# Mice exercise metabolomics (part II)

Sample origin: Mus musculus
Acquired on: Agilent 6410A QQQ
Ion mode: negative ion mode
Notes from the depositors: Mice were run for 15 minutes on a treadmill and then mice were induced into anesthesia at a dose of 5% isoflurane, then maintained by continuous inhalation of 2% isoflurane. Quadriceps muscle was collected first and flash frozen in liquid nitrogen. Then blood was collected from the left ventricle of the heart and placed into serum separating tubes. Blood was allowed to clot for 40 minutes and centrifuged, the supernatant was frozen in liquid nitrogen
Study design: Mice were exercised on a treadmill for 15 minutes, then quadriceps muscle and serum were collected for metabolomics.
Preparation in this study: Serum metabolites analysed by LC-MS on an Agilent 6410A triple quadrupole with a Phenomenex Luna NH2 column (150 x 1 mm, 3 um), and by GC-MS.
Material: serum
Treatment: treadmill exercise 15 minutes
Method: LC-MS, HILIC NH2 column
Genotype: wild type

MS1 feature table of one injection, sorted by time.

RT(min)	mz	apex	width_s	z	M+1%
18.02	809.968	1.1e3	20	-	-
18.03	421.976	2.2e3	27	-	-
18.03	791.002	1.7e3	22	1	37
18.03	906.928	1.3e3	17	1	30
18.03	143.108	1.0e3	12	-	-
18.03	810.978	9.5e2	21	-	-
18.05	484.976	1.4e3	22	1	22
18.05	846.928	1.2e3	22	-	-
18.05	1179.040	1.0e3	19	-	-
18.07	808.965	3.6e3	23	-	-
18.07	844.931	2.0e3	23	-	-
18.07	832.020	1.6e3	22	-	-
18.07	136.034	1.0e3	22	-	-
18.08	1157.000	3.4e3	19	-	-
18.08	927.045	1.1e3	16	-	-
18.08	388.998	9.3e2	20	-	-
18.08	406.000	9.0e2	25	-	-
18.10	1141.032	2.6e3	20	1	54
18.10	564.955	1.2e3	19	-	-
18.12	446.967	2.5e3	11	-	-
18.12	173.016	2.5e3	19	-	-
18.12	736.046	2.1e3	21	-	-
18.12	833.021	1.4e3	21	1	37
18.12	229.016	1.1e3	8	-	-
18.13	1084.094	3.5e3	16	-	-
18.13	541.101	2.1e3	19	-	-
18.13	926.042	1.9e3	14	-	-
18.13	1158.001	1.5e3	19	1	86
18.13	562.961	1.4e3	17	-	-
18.13	696.403	1.4e3	9	-	-
18.13	807.977	1.4e3	23	-	-
18.13	505.986	1.1e3	20	-	-
18.13	388.000	1.1e3	28	-	-
18.13	247.047	1.0e3	9	-	-
18.13	699.099	1.0e3	14	-	-
18.13	773.998	8.4e2	21	-	-
18.15	1081.587	3.8e3	13	1	37
18.15	577.060	1.8e3	17	1	26
18.15	703.075	1.7e3	18	-	-
18.15	138.981	1.6e3	20	-	-
18.15	451.014	1.6e3	28	-	-
18.15	1092.081	1.5e3	12	2	75
18.15	815.041	1.3e3	24	-	-
18.15	918.055	1.3e3	16	2	86
18.15	486.972	9.6e2	11	-	-
18.15	793.999	9.1e2	11	-	-
18.15	906.113	8.2e2	18	-	-
18.17	907.068	3.4e3	14	2	71
18.17	708.153	2.0e3	9	-	-
18.17	192.991	2.0e3	22	-	-
18.17	737.044	1.8e3	16	1	36
18.17	797.010	1.2e3	14	1	49
18.17	1111.064	1.0e3	16	-	-
18.17	256.234	8.4e2	4	-	-
18.17	1093.065	8.2e2	9	2	93
18.17	1055.118	8.2e2	10	-	-
18.18	150.981	2.7e3	20	-	-
18.18	360.106	2.6e3	8	-	-
18.18	1100.065	1.6e3	16	2	90
18.18	1085.090	1.6e3	16	1	30
18.18	1054.121	1.3e3	11	2	64
18.18	926.547	1.2e3	18	-	-
18.18	1125.055	1.0e3	19	1	41
18.20	1073.100	2.7e3	10	1	62
18.20	719.052	2.2e3	17	-	-
18.20	899.080	1.9e3	12	2	70
18.20	654.129	1.6e3	18	-	-
18.20	401.058	1.4e3	6	-	-
18.20	1073.602	1.4e3	14	2	120
18.22	693.088	3.0e3	7	1	38
18.22	457.107	1.3e3	8	-	-
18.22	146.046	1.3e3	8	-	-
18.23	711.096	1.9e3	4	1	25
18.23	155.047	1.3e3	5	-	-
18.25	336.018	1.5e3	6	-	-
18.25	128.037	1.4e3	8	-	-
18.27	766.160	1.6e3	7	-	-
18.27	229.013	1.2e3	10	-	-
18.28	194.907	1.9e3	6	-	-
18.28	137.028	1.2e3	5	-	-
18.32	189.042	8.8e2	12	-	-
18.32	532.861	8.3e2	12	-	-
18.33	274.054	1.3e3	18	-	-
18.37	174.953	2.4e3	40	-	-
18.37	116.966	9.9e2	13	-	-
18.38	248.973	2.3e3	27	-	-
18.38	195.813	1.4e3	17	-	-
18.40	345.093	1.3e3	17	-	-
18.40	310.903	1.1e3	13	-	-
18.42	292.892	1.2e3	17	-	-
18.43	487.285	2.0e3	44	-	-
18.43	162.840	1.3e3	16	-	-
18.43	209.936	1.1e3	17	-	-
18.43	1040.039	9.7e2	58	-	-
18.45	288.911	3.1e3	17	-	-
18.45	283.267	1.6e3	36	-	-
18.47	339.036	1.4e3	18	-	-
18.47	336.899	1.1e3	27	1	37
18.47	364.893	1.1e3	15	-	-
18.47	327.018	1.0e3	16	-	-
18.47	138.945	9.5e2	22	-	-
18.47	662.156	8.6e2	8	-	-
18.47	236.866	8.2e2	16	-	-
18.48	233.926	2.1e3	18	-	-
18.50	325.021	2.1e3	19	-	-
18.50	261.057	1.3e3	10	1	27
18.50	287.913	1.2e3	16	-	-
18.50	248.048	1.0e3	9	-	-
18.50	255.826	9.4e2	18	-	-
18.52	250.980	1.3e3	19	-	-
18.52	214.916	1.0e3	15	-	-
18.53	136.938	1.8e3	19	-	-
18.53	261.061	1.5e3	10	-	-
18.53	214.921	9.9e2	11	-	-
18.53	489.280	9.7e2	25	-	-
18.53	116.963	8.7e2	4	-	-
18.55	742.068	1.2e3	9	-	-
18.55	229.013	1.1e3	11	-	-
18.58	205.039	1.4e3	9	-	-
18.58	135.035	9.3e2	12	-	-
18.60	296.999	1.3e3	9	-	-
18.62	285.104	8.4e2	15	-	-
18.63	132.939	1.5e3	45	-	-
18.63	579.027	1.4e3	9	-	-
18.63	424.100	9.9e2	6	-	-
18.63	197.167	9.3e2	10	-	-
18.63	213.003	9.0e2	8	-	-
18.65	255.235	3.9e3	116	-	-
18.65	372.973	3.6e3	12	1	25
18.65	87.011	2.9e3	10	-	-
18.65	228.981	2.9e3	7	-	-
18.65	301.016	2.9e3	12	-	-
18.65	420.985	1.7e3	4	-	-
18.65	539.069	1.5e3	7	-	-
18.65	143.109	1.2e3	44	-	-
18.65	154.998	1.2e3	14	-	-
18.65	134.039	1.0e3	6	-	-
18.67	147.032	2.8e3	10	-	-
18.67	302.913	1.4e3	9	-	-
18.67	410.085	1.4e3	13	-	-
18.68	425.093	3.3e3	13	1	22
18.68	371.974	8.7e2	11	-	-
18.68	179.033	8.5e2	10	-	-
18.70	134.925	8.7e2	5	-	-
18.75	184.986	1.5e3	7	-	-
18.77	197.810	2.3e3	22	-	-
18.77	195.814	1.4e3	16	-	-
18.77	134.893	1.1e3	9	-	-
18.77	173.959	1.1e3	35	-	-
18.77	248.048	8.7e2	6	-	-
18.82	207.071	3.8e3	21	1	18
18.82	160.844	1.5e3	17	-	-
18.82	433.297	1.1e3	48	-	-
18.82	310.900	8.5e2	11	-	-
18.83	136.938	1.4e3	20	-	-
18.83	162.840	1.3e3	11	-	-
18.85	199.807	1.1e3	21	-	-
18.85	285.100	8.4e2	20	-	-
18.87	274.054	1.3e3	13	-	-
18.87	489.278	1.1e3	12	-	-
18.87	310.904	1.1e3	15	-	-
18.87	193.036	1.0e3	5	-	-
18.87	503.277	1.0e3	46	-	-
18.87	219.847	8.7e2	14	-	-
18.87	110.901	8.3e2	19	-	-
18.90	195.812	1.5e3	17	-	-
18.90	345.091	9.2e2	12	-	-
18.93	192.907	1.0e3	9	-	-
18.93	420.979	8.5e2	7	-	-
18.95	255.823	1.3e3	17	-	-
18.95	209.935	1.2e3	10	-	-
18.97	880.020	1.1e3	6	-	-
18.97	214.916	9.7e2	17	-	-
18.97	268.902	9.5e2	10	-	-
19.02	192.035	2.1e3	5	-	-
19.03	197.819	1.7e3	5	-	-
19.12	197.042	2.2e3	29	-	-
19.12	982.997	1.8e3	39	-	-
19.12	348.047	1.8e3	30	-	-
19.12	195.815	1.4e3	5	-	-
19.12	257.821	1.2e3	19	-	-
19.12	285.103	1.2e3	32	-	-
19.12	248.047	1.1e3	16	-	-
19.12	1040.040	1.1e3	3	-	-
19.12	219.848	1.0e3	18	-	-
19.12	114.929	1.0e3	13	-	-
19.12	208.073	9.2e2	13	-	-
19.13	192.026	1.4e3	27	-	-
19.13	162.842	1.2e3	14	-	-
19.13	194.910	1.0e3	5	-	-
19.15	274.054	1.3e3	63	-	-
19.15	261.060	1.2e3	20	-	-
19.15	110.901	8.5e2	11	-	-
19.15	294.000	8.2e2	14	-	-
19.17	372.974	8.3e2	32	-	-
19.18	558.066	3.0e3	100	-	-
19.18	339.036	1.5e3	24	-	-
19.18	196.906	1.0e3	10	-	-
19.18	229.015	9.6e2	6	-	-
19.20	195.812	1.5e3	12	-	-
19.20	348.044	1.4e3	13	-	-
19.20	221.844	8.2e2	14	-	-
19.22	487.285	2.1e3	70	-	-
19.22	115.077	8.7e2	43	-	-
19.23	132.940	1.5e3	98	-	-
19.25	255.236	3.5e3	34	1	26
19.25	248.976	2.2e3	30	-	-
19.25	78.962	1.4e3	9	-	-
19.25	171.141	1.0e3	8	-	-
19.27	167.981	1.6e3	8	-	-
19.27	327.019	9.4e2	19	-	-
19.28	259.920	8.7e2	14	-	-
19.30	197.810	2.2e3	17	-	-
19.30	162.839	1.3e3	12	-	-
19.30	199.806	1.2e3	15	-	-
19.30	116.964	8.9e2	51	-	-
19.32	160.845	1.7e3	18	-	-
19.32	503.277	1.2e3	56	-	-
19.32	297.825	9.1e2	17	-	-
19.33	312.909	1.2e3	17	-	-
19.33	345.094	1.2e3	18	-	-
19.33	268.903	9.6e2	17	-	-
19.33	488.286	9.5e2	39	-	-
19.35	325.021	2.7e3	20	-	-
19.35	250.980	1.0e3	28	-	-
19.35	196.909	1.0e3	22	-	-
19.35	330.923	8.4e2	18	-	-
19.37	246.894	8.3e2	27	-	-
19.42	523.935	1.2e3	6	-	-
19.43	504.000	2.8e3	8	1	18
19.43	346.059	2.7e3	9	-	-
19.43	483.982	1.6e3	10	-	-
19.43	1090.888	8.9e2	8	-	-
19.45	853.052	3.1e3	6	1	26
19.45	499.957	3.0e3	8	1	15
19.45	537.913	2.1e3	10	-	-
19.45	485.974	1.9e3	5	-	-
19.45	521.938	1.6e3	10	-	-
19.45	194.910	1.4e3	13	-	-
19.45	539.910	1.3e3	10	-	-
19.45	408.015	1.3e3	7	-	-
19.45	891.007	1.2e3	6	-	-
19.45	541.951	9.5e2	9	-	-
19.47	501.945	1.9e3	9	-	-
19.48	261.057	1.0e3	7	-	-
19.52	310.907	1.5e3	13	-	-
19.52	214.917	1.4e3	26	-	-
19.52	196.906	1.2e3	10	-	-
19.53	248.975	2.3e3	49	-	-
19.53	138.943	8.9e2	33	-	-
19.55	261.060	1.1e3	8	-	-
19.55	219.849	9.4e2	10	-	-
19.57	384.998	1.1e3	34	-	-
19.57	330.921	9.9e2	14	-	-
19.58	418.113	1.9e3	9	1	23
19.58	489.278	1.2e3	40	-	-
19.58	219.846	9.9e2	18	-	-
19.60	199.808	8.7e2	26	-	-
19.62	250.984	1.1e3	15	-	-
19.63	234.924	2.8e3	40	-	-
19.63	310.904	1.8e3	28	-	-
19.63	209.937	1.6e3	38	-	-
19.63	196.908	9.4e2	7	-	-
19.63	289.911	9.2e2	32	-	-
19.70	138.943	8.9e2	51	-	-
19.72	249.039	2.5e3	55	-	-
19.72	274.052	1.2e3	12	-	-
19.72	327.019	1.1e3	22	-	-
19.72	143.107	8.2e2	5	-	-
19.75	339.038	1.1e3	9	-	-
19.75	285.100	1.0e3	15	-	-
19.75	134.898	8.6e2	56	-	-
19.77	396.868	1.2e3	48	-	-
19.77	345.091	9.4e2	30	-	-
19.78	214.918	1.6e3	17	-	-
19.78	257.821	1.4e3	107	-	-
19.78	261.059	1.3e3	37	-	-
19.78	155.950	1.0e3	11	-	-
19.80	433.297	1.1e3	81	-	-
19.82	115.079	8.3e2	36	-	-
19.83	255.236	3.3e3	22	-	-
19.83	297.825	1.2e3	61	-	-
19.83	250.981	1.0e3	18	-	-
19.85	380.018	1.4e3	9	-	-
19.85	270.899	9.9e2	7	-	-
19.85	285.103	8.8e2	10	-	-
19.87	380.015	1.2e3	10	-	-
19.87	489.284	1.1e3	11	-	-
19.88	199.808	1.0e3	57	-	-
19.90	174.955	2.1e3	73	-	-
19.92	157.127	1.3e3	16	-	-
19.92	219.846	1.2e3	12	-	-
19.92	489.279	1.1e3	51	-	-
19.93	268.901	1.0e3	13	-	-
19.95	195.813	1.6e3	48	-	-
19.95	162.842	1.4e3	44	-	-
19.95	255.825	1.4e3	20	-	-
19.97	345.011	2.1e3	8	-	-
19.98	208.072	8.3e2	29	-	-
20.00	335.905	8.5e2	34	-	-
20.02	338.990	2.4e3	11	-	-
20.03	157.125	1.4e3	20	-	-
20.07	396.865	1.1e3	11	1	34
20.07	327.017	9.8e2	21	-	-
20.07	230.534	8.7e2	7	-	-
20.08	462.068	2.9e3	8	1	20
20.08	289.913	9.2e2	37	-	-
20.12	196.907	1.3e3	39	-	-
20.12	197.042	8.9e2	9	-	-
20.13	214.918	1.4e3	12	-	-
20.15	268.904	1.2e3	17	-	-
20.15	257.929	1.1e3	33	-	-
20.17	336.900	3.0e3	50	-	-
20.18	287.914	2.3e3	155	-	-
20.18	339.030	1.0e3	26	-	-
20.22	258.924	3.4e3	31	-	-
20.22	234.925	2.9e3	23	-	-
20.27	503.281	1.3e3	26	-	-
20.27	442.018	1.1e3	10	-	-
20.28	173.961	1.7e3	54	-	-
20.28	198.958	9.7e2	75	-	-
20.28	259.924	9.7e2	46	-	-
20.28	221.845	9.1e2	66	-	-
20.28	208.075	9.0e2	25	-	-
20.30	255.236	3.3e3	67	-	-
20.32	749.250	9.0e2	8	1	46
20.33	327.021	8.5e2	13	-	-
20.35	487.284	1.7e3	124	-	-
20.35	337.899	9.7e2	18	-	-
20.35	250.979	9.5e2	9	-	-
20.37	347.044	2.5e3	39	1	15
20.37	196.906	1.3e3	9	-	-
20.37	219.848	1.2e3	80	-	-
20.38	173.958	1.8e3	9	-	-
20.38	283.265	1.5e3	13	-	-
20.38	314.908	1.1e3	58	-	-
20.38	268.901	1.1e3	14	-	-
20.38	248.045	9.2e2	18	-	-
20.38	335.904	8.9e2	16	-	-
20.40	143.111	9.4e2	34	-	-
20.42	156.944	9.1e2	7	-	-
20.43	255.824	1.3e3	14	-	-
20.43	229.016	8.4e2	24	-	-
20.45	503.281	1.2e3	30	-	-
20.45	250.985	8.4e2	9	-	-
20.47	312.909	2.4e3	54	-	-
20.48	292.895	2.8e3	46	-	-
20.48	248.974	1.9e3	89	-	-
20.53	261.061	9.9e2	12	-	-
20.57	174.959	1.7e3	8	-	-
20.57	474.844	8.3e2	17	-	-
20.58	312.913	2.6e3	10	-	-
20.58	283.266	2.0e3	197	-	-
20.60	233.929	3.5e3	35	-	-
20.60	325.024	1.7e3	6	-	-
20.60	132.942	1.3e3	5	-	-
20.60	196.909	1.3e3	9	-	-
20.60	370.871	8.7e2	43	-	-
20.63	157.126	1.2e3	117	-	-
20.65	289.912	1.1e3	51	-	-
20.65	155.951	9.2e2	27	-	-
20.67	197.810	1.8e3	79	-	-
20.67	547.155	1.4e3	7	-	-
20.67	261.059	1.1e3	34	-	-
20.68	325.021	1.9e3	22	-	-
20.68	255.826	1.3e3	15	-	-
20.68	299.820	9.2e2	37	-	-
20.72	426.024	2.4e3	10	1	20
20.72	433.298	1.0e3	77	-	-
20.72	246.894	9.5e2	20	-	-
20.72	259.927	9.2e2	22	-	-
20.72	294.997	9.1e2	46	-	-
20.72	209.071	8.9e2	7	-	-
20.73	339.036	8.8e2	51	-	-
20.77	209.937	2.1e3	68	-	-
20.77	176.047	1.3e3	126	-	-
20.77	268.905	1.1e3	37	-	-
20.78	310.904	2.3e3	95	-	-
20.78	366.888	1.5e3	101	-	-
20.80	162.841	1.5e3	58	-	-
20.82	285.101	9.5e2	8	-	-
20.83	332.916	1.2e3	23	-	-
20.85	195.813	1.7e3	51	-	-
20.85	335.905	1.4e3	24	-	-
20.85	259.924	1.0e3	48	-	-
20.87	174.958	1.9e3	16	-	-
20.87	325.020	1.5e3	36	-	-
20.90	196.907	1.5e3	27	-	-
20.95	314.910	1.2e3	26	-	-
20.95	710.270	9.5e2	10	1	45
20.96	234.924	2.8e3	14	-	-
20.96	194.910	1.4e3	18	-	-
20.96	261.059	1.1e3	18	-	-
20.98	292.894	2.9e3	97	-	-
20.98	249.040	1.6e3	10	-	-
21.00	299.822	9.2e2	18	-	-
21.02	257.824	1.1e3	10	-	-
21.03	132.939	1.3e3	56	-	-
21.03	338.898	8.8e2	48	-	-
21.05	335.902	1.3e3	20	-	-
